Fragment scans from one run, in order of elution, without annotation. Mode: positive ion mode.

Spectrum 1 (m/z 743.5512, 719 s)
117.096 / 237; 157.122 / 113; 233.179 / 156; 371.244 / 125; 380.250 / 220; 389.252 / 240; 409.270 / 322; 438.292 / 268; 438.791 / 187; 447.293 / 260; 467.312 / 216; 467.808 / 177; 496.333 / 256; 496.835 / 138; 497.337 / 91; 505.336 / 237; 525.351 / 258; 525.854 / 115; 554.371 / 155; 563.376 / 208; 583.894 / 99; 621.417 / 240; 679.461 / 222; 680.463 / 105; 704.221 / 100; 725.500 / 640; 725.835 / 620; 726.166 / 351; 726.503 / 119; 737.500 / 208; 740.176 / 421; 740.242 / 151; 740.508 / 1000; 740.842 / 559; 741.176 / 299; 741.517 / 135

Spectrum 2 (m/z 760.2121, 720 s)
99.085 / 436; 117.096 / 667; 157.109 / 491; 175.137 / 403; 233.177 / 453; 373.238 / 463; 380.248 / 634; 389.253 / 495; 402.262 / 723; 409.270 / 499; 431.284 / 564; 438.292 / 702; 447.295 / 572; 460.301 / 702; 460.805 / 443; 467.310 / 634; 467.811 / 410; 489.325 / 747; 489.827 / 439; 491.319 / 446; 496.330 / 595; 505.333 / 480; 518.348 / 1000; 525.353 / 468; 547.367 / 441; 547.870 / 406; 554.378 / 426; 563.380 / 461; 605.403 / 461; 607.401 / 402; 621.419 / 433; 665.444 / 459; 679.462 / 478; 723.487 / 404; 737.508 / 402; 738.504 / 477

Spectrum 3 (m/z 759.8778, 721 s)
99.085 / 557; 117.096 / 512; 157.125 / 476; 175.137 / 486; 186.130 / 597; 233.178 / 452; 373.241 / 636; 375.240 / 447; 402.261 / 949; 409.266 / 717; 431.282 / 909; 433.278 / 697; 438.288 / 756; 447.294 / 712; 460.306 / 1000; 460.801 / 533; 467.307 / 817; 467.811 / 570; 489.321 / 858; 489.824 / 662; 496.334 / 522; 505.333 / 533; 518.342 / 898; 525.353 / 703; 547.365 / 611; 547.867 / 443; 549.362 / 655; 554.374 / 537; 554.876 / 460; 576.389 / 457; 583.391 / 489; 621.417 / 519; 665.441 / 566; 679.465 / 555; 723.489 / 682; 737.498 / 769

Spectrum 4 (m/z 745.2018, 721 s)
117.096 / 388; 157.111 / 180; 175.137 / 288; 186.128 / 277; 233.178 / 165; 313.202 / 247; 351.227 / 249; 380.249 / 412; 389.253 / 350; 409.268 / 541; 409.773 / 207; 438.290 / 872; 438.791 / 273; 447.296 / 514; 467.310 / 766; 467.814 / 299; 468.314 / 166; 496.331 / 420; 496.837 / 340; 505.338 / 351; 525.357 / 498; 525.854 / 200; 554.373 / 312; 554.873 / 214; 563.376 / 358; 583.391 / 270; 583.899 / 192; 621.420 / 385; 679.459 / 424; 680.464 / 202; 725.498 / 661; 725.834 / 1000; 726.171 / 632; 726.507 / 300; 737.504 / 582; 738.512 / 218

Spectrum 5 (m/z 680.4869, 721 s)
117.097 / 653; 175.137 / 403; 388.249 / 349; 395.253 / 361; 396.245 / 349; 403.251 / 397; 417.265 / 361; 424.276 / 359; 432.269 / 458; 435.257 / 389; 439.279 / 462; 446.286 / 389; 467.309 / 371; 468.300 / 399; 482.318 / 389; 489.326 / 411; 504.331 / 403; 519.335 / 363; 526.344 / 369; 541.345 / 413; 555.358 / 423; 562.371 / 431; 577.380 / 407; 620.411 / 387; 645.182 / 407; 667.430 / 403; 676.964 / 582; 677.215 / 857; 677.416 / 901; 677.457 / 853; 677.693 / 405; 677.725 / 417; 677.952 / 720; 678.208 / 1000; 678.440 / 784; 678.705 / 582

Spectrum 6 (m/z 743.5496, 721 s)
87.049 / 212; 117.096 / 533; 157.127 / 332; 175.138 / 376; 186.128 / 318; 215.150 / 220; 233.177 / 305; 351.227 / 240; 380.247 / 418; 389.253 / 380; 409.268 / 547; 438.290 / 827; 447.292 / 571; 467.311 / 669; 467.811 / 242; 496.334 / 567; 496.833 / 261; 505.335 / 416; 525.350 / 442; 554.375 / 269; 554.872 / 226; 563.377 / 409; 583.394 / 345; 621.419 / 504; 679.463 / 431; 680.462 / 235; 725.501 / 558; 725.834 / 588; 726.170 / 371; 737.502 / 486; 738.506 / 211; 740.174 / 431; 740.243 / 266; 740.506 / 1000; 740.845 / 417; 741.176 / 223

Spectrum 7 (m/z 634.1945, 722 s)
117.095 / 523; 175.137 / 369; 226.955 / 773; 345.214 / 369; 351.226 / 340; 373.236 / 346; 380.250 / 356; 403.256 / 427; 409.271 / 753; 432.272 / 368; 438.294 / 666; 447.295 / 427; 461.292 / 527; 467.310 / 1000; 467.813 / 372; 489.320 / 479; 490.313 / 589; 493.302 / 376; 496.329 / 760; 497.324 / 354; 518.335 / 407; 519.333 / 521; 519.838 / 480; 525.355 / 889; 526.343 / 392; 547.367 / 395; 548.358 / 593; 554.378 / 579; 554.868 / 486; 555.363 / 338; 577.378 / 448; 583.396 / 348; 609.390 / 496; 621.422 / 447

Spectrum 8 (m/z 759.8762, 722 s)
117.095 / 882; 175.135 / 765; 186.128 / 519; 375.239 / 499; 380.251 / 440; 389.252 / 575; 402.261 / 577; 409.270 / 716; 409.769 / 593; 431.282 / 871; 431.785 / 466; 433.277 / 581; 438.290 / 1000; 438.792 / 536; 447.292 / 631; 460.303 / 805; 467.313 / 880; 489.325 / 870; 491.319 / 575; 496.330 / 526; 496.831 / 403; 505.336 / 552; 518.347 / 667; 525.353 / 658; 547.362 / 500; 549.358 / 452; 554.373 / 472; 563.377 / 569; 576.385 / 466; 605.408 / 466; 607.404 / 425; 621.420 / 420; 665.439 / 579; 679.460 / 682; 723.486 / 601; 737.502 / 542

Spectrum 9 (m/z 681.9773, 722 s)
99.085 / 523; 115.079 / 726; 117.095 / 928; 133.090 / 837; 175.136 / 711; 395.253 / 615; 405.246 / 511; 410.761 / 570; 417.267 / 765; 424.771 / 489; 431.275 / 642; 432.273 / 484; 439.284 / 627; 446.287 / 610; 455.298 / 509; 461.295 / 501; 468.301 / 679; 475.307 / 479; 482.313 / 918; 490.309 / 575; 504.334 / 568; 533.348 / 1000; 541.351 / 516; 555.362 / 916; 562.375 / 585; 569.379 / 514; 570.369 / 731; 577.374 / 578; 584.386 / 575; 591.392 / 573; 613.400 / 832; 642.424 / 610; 651.421 / 531; 667.439 / 612; 678.457 / 553; 679.453 / 808

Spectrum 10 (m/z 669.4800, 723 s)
99.086 / 102; 115.080 / 120; 117.096 / 176; 133.090 / 144; 158.970 / 118; 175.138 / 112; 226.955 / 162; 359.224 / 104; 417.263 / 129; 424.269 / 120; 446.287 / 139; 461.297 / 101; 463.287 / 113; 475.311 / 151; 497.316 / 108; 504.329 / 118; 511.336 / 137; 519.329 / 203; 526.342 / 153; 533.855 / 132; 562.373 / 182; 569.383 / 108; 584.390 / 108; 591.397 / 125; 620.410 / 169; 642.921 / 115; 656.192 / 173; 665.957 / 399; 666.204 / 733; 666.456 / 1000; 666.709 / 534; 666.950 / 399; 667.197 / 473; 667.452 / 404; 667.707 / 244; 667.945 / 104

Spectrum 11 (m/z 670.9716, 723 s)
115.080 / 361; 117.095 / 507; 133.090 / 387; 157.125 / 339; 175.137 / 327; 361.222 / 318; 374.229 / 416; 381.239 / 430; 395.260 / 341; 417.262 / 575; 424.272 / 474; 446.286 / 356; 453.292 / 353; 460.302 / 318; 475.309 / 462; 482.316 / 399; 497.323 / 486; 497.823 / 368; 504.331 / 615; 519.333 / 354; 526.345 / 433; 533.345 / 618; 548.354 / 323; 555.361 / 466; 555.864 / 336; 569.372 / 354; 584.387 / 478; 613.408 / 351; 623.398 / 312; 637.417 / 438; 656.439 / 515; 667.408 / 505; 667.448 / 1000; 667.697 / 368; 667.956 / 359; 669.437 / 909

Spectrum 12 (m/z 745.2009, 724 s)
99.086 / 282; 117.096 / 588; 157.126 / 271; 175.136 / 550; 186.128 / 316; 215.149 / 302; 233.177 / 297; 244.171 / 255; 313.201 / 389; 351.227 / 333; 380.249 / 724; 380.751 / 261; 389.253 / 479; 409.269 / 867; 409.771 / 419; 438.290 / 1000; 438.792 / 460; 447.295 / 808; 467.311 / 959; 467.811 / 515; 496.332 / 973; 496.831 / 523; 505.335 / 691; 525.353 / 615; 525.856 / 405; 554.371 / 542; 554.878 / 377; 563.378 / 622; 583.393 / 419; 612.414 / 271; 621.417 / 664; 679.460 / 591; 725.497 / 455; 725.835 / 508; 737.498 / 779; 738.502 / 302

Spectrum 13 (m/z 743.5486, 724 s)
99.085 / 277; 117.096 / 580; 157.109 / 310; 157.126 / 382; 175.136 / 549; 186.128 / 338; 233.178 / 434; 313.204 / 297; 351.229 / 380; 380.247 / 609; 389.253 / 775; 409.269 / 909; 409.770 / 341; 438.289 / 914; 438.793 / 458; 447.294 / 782; 467.311 / 1000; 467.814 / 457; 496.332 / 833; 496.832 / 542; 505.336 / 958; 525.353 / 691; 525.851 / 292; 554.372 / 429; 554.876 / 301; 563.376 / 702; 583.394 / 487; 621.419 / 760; 679.460 / 706; 680.470 / 274; 725.497 / 323; 725.829 / 281; 737.500 / 947; 738.509 / 284; 740.244 / 552; 740.503 / 560

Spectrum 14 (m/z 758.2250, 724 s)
99.086 / 392; 117.096 / 1000; 157.127 / 447; 175.137 / 602; 186.128 / 467; 233.178 / 605; 375.239 / 413; 380.249 / 451; 389.257 / 393; 402.262 / 569; 409.270 / 599; 431.282 / 843; 433.280 / 567; 438.291 / 847; 438.793 / 495; 447.294 / 707; 460.303 / 926; 460.802 / 400; 467.311 / 780; 489.325 / 795; 489.824 / 377; 491.320 / 457; 496.332 / 833; 496.836 / 533; 505.335 / 575; 518.346 / 600; 518.848 / 417; 525.352 / 410; 547.367 / 589; 549.365 / 386; 576.386 / 406; 607.403 / 435; 621.416 / 397; 679.461 / 586; 723.488 / 588; 737.502 / 474

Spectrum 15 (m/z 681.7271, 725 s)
117.095 / 1000; 133.090 / 768; 157.128 / 406; 175.136 / 640; 374.233 / 459; 403.249 / 402; 419.268 / 410; 431.280 / 534; 432.270 / 455; 439.277 / 421; 446.291 / 537; 453.295 / 733; 467.309 / 441; 468.301 / 451; 475.305 / 563; 483.300 / 423; 489.325 / 543; 497.323 / 549; 504.329 / 583; 505.330 / 504; 511.334 / 540; 511.840 / 569; 512.333 / 480; 518.344 / 412; 526.343 / 451; 533.348 / 404; 540.358 / 680; 547.362 / 581; 555.354 / 437; 562.379 / 425; 584.389 / 404; 591.391 / 506; 621.413 / 498; 642.423 / 431; 678.452 / 415; 679.460 / 740

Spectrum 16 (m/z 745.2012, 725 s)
117.096 / 597; 157.127 / 231; 175.137 / 370; 186.127 / 339; 233.178 / 258; 244.170 / 223; 313.202 / 306; 331.211 / 256; 351.230 / 285; 371.242 / 268; 380.249 / 494; 389.253 / 556; 409.269 / 839; 409.770 / 378; 438.290 / 921; 438.792 / 507; 447.294 / 726; 467.310 / 1000; 467.814 / 440; 468.315 / 233; 496.331 / 788; 496.833 / 579; 505.335 / 521; 525.354 / 571; 525.855 / 357; 554.375 / 481; 554.874 / 301; 563.378 / 586; 583.395 / 330; 612.413 / 236; 621.421 / 628; 622.423 / 253; 679.461 / 677; 680.462 / 233; 737.502 / 773; 738.506 / 323

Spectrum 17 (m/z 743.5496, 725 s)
99.086 / 245; 117.096 / 520; 157.109 / 259; 157.127 / 455; 175.137 / 614; 186.129 / 385; 233.179 / 434; 313.200 / 259; 351.229 / 435; 371.242 / 289; 380.247 / 511; 389.253 / 660; 409.271 / 691; 409.772 / 341; 438.289 / 810; 438.792 / 517; 447.295 / 834; 467.311 / 1000; 467.814 / 510; 496.331 / 842; 496.834 / 424; 505.337 / 816; 525.354 / 717; 525.854 / 330; 554.377 / 548; 554.878 / 247; 563.377 / 655; 583.394 / 339; 612.420 / 271; 621.420 / 669; 679.462 / 846; 680.464 / 299; 737.502 / 768; 738.505 / 394; 740.247 / 413; 740.500 / 501

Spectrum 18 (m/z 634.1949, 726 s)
117.096 / 511; 175.137 / 425; 226.956 / 708; 377.222 / 441; 380.247 / 629; 389.254 / 475; 403.251 / 643; 409.269 / 593; 409.774 / 429; 432.272 / 622; 435.256 / 488; 438.288 / 824; 438.791 / 559; 447.293 / 593; 460.304 / 559; 461.297 / 448; 467.311 / 734; 467.806 / 492; 489.325 / 548; 490.315 / 1000; 490.818 / 524; 496.335 / 530; 496.833 / 772; 505.335 / 736; 519.333 / 536; 519.836 / 420; 525.358 / 599; 526.353 / 532; 548.358 / 715; 554.375 / 498; 563.377 / 450; 577.379 / 458; 583.401 / 540; 606.394 / 479; 609.378 / 458; 621.421 / 448

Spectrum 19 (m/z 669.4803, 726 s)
117.095 / 300; 133.091 / 289; 175.137 / 189; 226.952 / 315; 388.251 / 205; 403.258 / 194; 417.262 / 242; 418.260 / 191; 439.283 / 202; 446.289 / 235; 453.296 / 187; 468.300 / 213; 475.310 / 284; 482.319 / 314; 497.830 / 194; 504.326 / 200; 511.340 / 216; 518.344 / 197; 519.330 / 271; 525.351 / 196; 526.345 / 275; 533.355 / 336; 534.352 / 186; 540.358 / 203; 555.364 / 214; 562.874 / 187; 584.381 / 191; 591.899 / 189; 606.397 / 254; 665.958 / 813; 666.207 / 1000; 666.456 / 836; 666.712 / 659; 666.957 / 481; 667.201 / 370; 667.448 / 271

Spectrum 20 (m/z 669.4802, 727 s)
115.081 / 163; 117.096 / 293; 133.090 / 159; 157.126 / 217; 226.956 / 290; 233.179 / 186; 377.218 / 174; 388.244 / 217; 417.267 / 300; 424.274 / 214; 431.281 / 165; 439.280 / 152; 446.289 / 249; 453.294 / 193; 461.294 / 164; 468.307 / 257; 475.304 / 189; 504.328 / 155; 504.829 / 187; 511.334 / 169; 540.359 / 245; 548.355 / 220; 555.359 / 159; 569.375 / 200; 584.394 / 184; 591.397 / 180; 598.396 / 161; 606.903 / 160; 621.409 / 190; 665.957 / 407; 666.208 / 800; 666.459 / 1000; 666.714 / 398; 666.959 / 444; 667.208 / 169; 667.454 / 357

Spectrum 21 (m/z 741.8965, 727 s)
99.086 / 243; 117.096 / 581; 157.127 / 351; 175.136 / 432; 186.128 / 382; 215.151 / 234; 233.178 / 407; 313.204 / 275; 331.213 / 258; 351.228 / 391; 371.243 / 243; 380.251 / 579; 389.255 / 593; 409.270 / 794; 409.771 / 306; 438.290 / 985; 438.792 / 420; 447.295 / 756; 467.311 / 1000; 467.814 / 442; 496.333 / 844; 496.834 / 487; 505.337 / 754; 525.353 / 762; 525.856 / 389; 554.373 / 687; 554.876 / 281; 563.378 / 597; 583.392 / 324; 612.416 / 245; 621.419 / 674; 679.461 / 692; 680.465 / 263; 737.504 / 822; 738.509 / 274; 740.247 / 408

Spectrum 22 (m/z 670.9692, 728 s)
87.049 / 851; 117.097 / 577; 133.092 / 542; 157.127 / 1000; 175.137 / 873; 352.218 / 536; 388.242 / 542; 410.263 / 495; 417.267 / 750; 419.262 / 558; 424.276 / 636; 446.284 / 622; 449.269 / 454; 460.302 / 536; 467.312 / 538; 468.304 / 787; 475.814 / 579; 482.314 / 462; 497.324 / 515; 504.329 / 587; 519.338 / 577; 525.354 / 554; 526.340 / 566; 533.347 / 765; 540.357 / 628; 547.363 / 517; 548.357 / 620; 555.367 / 691; 562.368 / 493; 569.883 / 488; 577.381 / 663; 584.380 / 552; 591.393 / 859; 613.401 / 668; 667.461 / 550; 669.436 / 982

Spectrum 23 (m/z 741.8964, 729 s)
99.086 / 248; 117.096 / 510; 157.109 / 217; 175.137 / 454; 186.129 / 327; 233.177 / 304; 313.200 / 264; 351.228 / 296; 371.243 / 212; 380.250 / 543; 380.751 / 218; 389.254 / 551; 409.271 / 850; 409.773 / 337; 438.291 / 1000; 438.795 / 382; 447.296 / 708; 467.313 / 947; 467.814 / 453; 496.333 / 737; 496.833 / 455; 505.337 / 550; 525.354 / 561; 525.858 / 307; 554.376 / 624; 554.878 / 277; 563.379 / 477; 583.397 / 306; 583.898 / 234; 621.422 / 552; 679.462 / 644; 680.463 / 215; 737.503 / 770; 738.505 / 309; 739.993 / 267; 740.245 / 384

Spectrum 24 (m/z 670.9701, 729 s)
117.098 / 541; 157.127 / 612; 175.140 / 508; 389.251 / 421; 409.271 / 458; 410.262 / 562; 417.264 / 799; 424.273 / 492; 431.285 / 623; 432.274 / 463; 438.290 / 556; 439.278 / 621; 446.290 / 567; 447.286 / 475; 453.293 / 562; 460.293 / 467; 467.307 / 432; 468.304 / 654; 475.301 / 543; 482.318 / 737; 489.325 / 479; 496.330 / 428; 497.321 / 468; 504.326 / 551; 505.331 / 526; 512.329 / 420; 526.346 / 517; 533.352 / 565; 562.369 / 409; 576.383 / 444; 577.383 / 430; 584.382 / 438; 605.410 / 433; 606.404 / 463; 609.381 / 437; 669.434 / 1000

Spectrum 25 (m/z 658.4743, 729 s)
87.050 / 400; 115.081 / 430; 117.096 / 393; 157.126 / 512; 158.966 / 384; 216.926 / 747; 226.958 / 398; 388.250 / 416; 402.260 / 400; 405.249 / 398; 417.264 / 499; 424.275 / 542; 431.283 / 572; 439.280 / 464; 446.289 / 570; 446.789 / 581; 453.294 / 519; 467.317 / 448; 475.309 / 430; 477.303 / 522; 482.315 / 561; 497.324 / 565; 504.332 / 494; 511.336 / 439; 525.352 / 469; 525.855 / 466; 526.342 / 572; 563.381 / 398; 620.921 / 501; 621.427 / 444; 649.940 / 400; 655.936 / 588; 656.188 / 1000; 656.447 / 997; 656.690 / 455; 656.943 / 623

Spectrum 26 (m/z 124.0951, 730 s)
79.059 / 37; 83.067 / 237; 106.070 / 90; 107.068 / 142; 120.084 / 39; 121.092 / 63; 122.102 / 363; 124.092 / 1000

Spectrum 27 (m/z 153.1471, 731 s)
95.066 / 473; 96.086 / 858; 98.091 / 390; 109.082 / 507; 110.090 / 1000; 111.097 / 785; 124.093 / 683; 125.114 / 429; 136.104 / 810; 137.090 / 473; 151.127 / 405

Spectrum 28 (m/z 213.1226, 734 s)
145.077 / 177; 146.090 / 307; 172.092 / 352; 173.097 / 1000

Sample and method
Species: Mus musculus
Mass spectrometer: impact
Study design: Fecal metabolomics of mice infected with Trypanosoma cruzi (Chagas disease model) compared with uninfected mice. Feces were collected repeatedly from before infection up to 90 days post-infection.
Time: day 35 post-infection
Material: feces
Treatment: Trypanosoma cruzi infection (CL+Luc)
Latitude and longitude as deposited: 32.84 N, 117.26 W
Infection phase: post
Method: LC-MS C18 positive ESI, maXis Impact
Health: Chagas disease (infected)
Extract: 50% methanol
Repository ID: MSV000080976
